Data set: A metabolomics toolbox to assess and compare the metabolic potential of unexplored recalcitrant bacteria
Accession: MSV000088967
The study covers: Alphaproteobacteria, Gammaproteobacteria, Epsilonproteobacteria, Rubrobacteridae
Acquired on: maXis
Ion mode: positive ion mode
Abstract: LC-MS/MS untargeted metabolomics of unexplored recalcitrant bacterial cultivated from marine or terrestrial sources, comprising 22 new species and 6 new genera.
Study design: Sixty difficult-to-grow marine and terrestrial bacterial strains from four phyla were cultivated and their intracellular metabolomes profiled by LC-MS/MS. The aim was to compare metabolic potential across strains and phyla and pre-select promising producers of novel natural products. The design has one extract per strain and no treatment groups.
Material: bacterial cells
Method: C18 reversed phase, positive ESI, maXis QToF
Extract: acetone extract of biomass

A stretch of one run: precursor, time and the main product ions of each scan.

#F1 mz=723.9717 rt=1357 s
652.9059 4
721.4794 15
721.5129 49
721.9770 13
722.0157 47
723.9720 100

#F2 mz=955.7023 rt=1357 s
889.6168 5
953.6842 30
955.7026 100

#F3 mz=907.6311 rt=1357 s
907.6322 100

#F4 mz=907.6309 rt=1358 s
907.6312 100

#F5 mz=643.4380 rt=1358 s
641.4203 9
641.9240 10
643.4380 100

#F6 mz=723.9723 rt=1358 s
90.9768 3
385.3064 9
521.2783 4
637.4027 5
637.9039 4
721.4777 15
721.5137 36
721.9792 11
722.0162 40
723.9733 100

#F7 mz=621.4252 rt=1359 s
211.0939 9
524.4432 5
619.4103 17
619.4355 20
619.9117 10
621.4244 100

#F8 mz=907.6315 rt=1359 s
595.3297 2
907.6312 100

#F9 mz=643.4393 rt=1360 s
546.4257 2
641.4227 10
641.9246 8
643.4379 100

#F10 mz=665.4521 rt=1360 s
663.4371 10
663.4641 7
663.9384 8
665.4509 100

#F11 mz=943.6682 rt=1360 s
148.9256 4
943.6661 100

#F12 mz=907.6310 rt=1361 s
90.9766 1
595.3271 1
907.6313 100

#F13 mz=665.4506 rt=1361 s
663.4357 8
663.4619 7
663.9384 8
665.4520 100

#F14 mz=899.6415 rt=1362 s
339.3257 20
899.6420 100

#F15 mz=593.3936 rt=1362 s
591.4726 10
593.3947 100

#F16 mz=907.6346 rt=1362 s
90.9765 1
226.9516 1
595.3277 2
907.6319 100

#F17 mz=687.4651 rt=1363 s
644.3929 5
645.3970 3
654.4346 2
654.9337 2
685.4478 10
685.9509 8
687.4644 100

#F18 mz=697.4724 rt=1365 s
120.0031 8
285.1799 3
312.2277 3
427.2544 4
665.4499 3
667.4617 23
668.4644 10
694.9510 3
695.4566 3
695.9570 4
697.4732 100

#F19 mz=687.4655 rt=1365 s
621.4095 2
644.3920 5
645.3970 2
685.4500 12
685.9521 9
687.4655 100

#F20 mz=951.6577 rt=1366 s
639.3525 2
951.6588 100

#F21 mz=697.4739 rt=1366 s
62.9815 4
120.0032 9
312.2289 4
427.2556 5
457.2665 3
667.4630 26
668.4684 12
695.9485 3
697.4731 100

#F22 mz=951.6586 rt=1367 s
639.3565 2
951.6580 100

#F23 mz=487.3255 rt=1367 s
487.3242 100
487.3596 23

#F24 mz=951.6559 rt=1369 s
639.3552 1
951.6582 100

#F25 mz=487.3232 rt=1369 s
487.3233 100
487.3601 24

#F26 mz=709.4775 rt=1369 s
148.9265 3
615.3932 5
615.8922 3
644.3928 27
645.3958 5
648.3642 23
649.3701 3
666.3738 12
707.4615 15
707.9664 16
709.4778 100

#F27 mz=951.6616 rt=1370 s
639.3570 1
951.6578 100

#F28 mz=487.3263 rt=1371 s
453.3724 3
487.3239 100

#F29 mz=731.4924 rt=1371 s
729.4763 11
729.9785 10
731.4916 100

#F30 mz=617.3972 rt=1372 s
615.4075 7
617.3958 100

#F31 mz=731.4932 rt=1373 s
637.9046 4
729.4766 12
729.5818 4
729.9794 15
731.4925 100

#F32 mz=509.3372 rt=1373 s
469.3763 3
507.3300 5
509.3368 100

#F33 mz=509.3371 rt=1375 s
469.3778 2
507.3293 3
509.3368 100

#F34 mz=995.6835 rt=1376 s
995.6830 100

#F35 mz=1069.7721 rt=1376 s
771.5226 3
1067.7537 16
1069.7708 100

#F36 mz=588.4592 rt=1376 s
348.2504 3
588.4592 100

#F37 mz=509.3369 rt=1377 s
469.3786 1
507.3276 2
509.3373 100

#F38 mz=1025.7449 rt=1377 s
727.4969 2
743.4899 1
1023.7307 25
1025.7471 100

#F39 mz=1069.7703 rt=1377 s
771.5214 3
787.5182 4
1067.7570 28
1069.7722 100

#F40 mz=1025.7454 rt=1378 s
727.4929 1
1023.7311 30
1025.7455 100

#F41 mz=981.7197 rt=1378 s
648.3657 4
784.3430 2
979.7029 24
981.7187 100

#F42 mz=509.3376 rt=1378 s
469.3765 1
507.3294 2
509.3365 100

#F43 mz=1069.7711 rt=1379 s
771.5225 4
772.5268 2
787.5124 2
1067.7559 41
1069.7711 100

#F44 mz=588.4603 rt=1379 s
348.2515 4
588.4604 100

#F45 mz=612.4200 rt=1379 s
370.2310 2
610.4399 7
612.4195 100

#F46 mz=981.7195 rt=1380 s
648.3648 3
979.7039 44
981.7188 100

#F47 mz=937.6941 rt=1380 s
935.6791 32
937.6927 100

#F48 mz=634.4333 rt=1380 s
90.9763 3
226.9509 5
632.4279 2
632.9152 1
634.4332 100

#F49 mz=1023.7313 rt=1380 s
309.2798 5
310.2820 3
727.4977 4
1021.7075 6
1023.7302 100

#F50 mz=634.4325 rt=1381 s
90.9765 2
226.9517 6
362.9265 1
634.4337 100

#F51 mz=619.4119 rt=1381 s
485.3948 6
619.4131 100

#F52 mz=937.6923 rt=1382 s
935.6768 48
937.6923 100

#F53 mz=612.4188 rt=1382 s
610.4428 4
612.4197 100

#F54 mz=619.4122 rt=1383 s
485.3931 5
524.4433 3
619.4126 100

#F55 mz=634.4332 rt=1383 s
90.9772 1
226.9519 4
634.4333 100

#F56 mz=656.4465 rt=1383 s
654.4387 2
656.4477 100

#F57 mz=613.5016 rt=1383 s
611.4135 13
611.9147 14
613.5016 100

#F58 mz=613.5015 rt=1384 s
611.4131 10
611.9155 9
613.5014 100

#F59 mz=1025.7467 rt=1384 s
226.9532 1
727.4944 2
743.4901 1
799.5181 1
1023.7307 33
1025.7460 100

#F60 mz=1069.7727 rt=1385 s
648.3623 1
771.5204 4
772.5276 1
787.5165 3
788.5220 1
843.5466 1
1067.7573 32
1069.7714 100

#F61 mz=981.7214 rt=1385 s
648.3661 1
649.3672 1
683.4693 1
979.7038 33
981.7192 100

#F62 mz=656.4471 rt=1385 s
655.4397 39
655.9407 28
656.3880 2
656.4469 100

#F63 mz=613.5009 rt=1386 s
611.4136 10
611.9147 10
613.5013 100
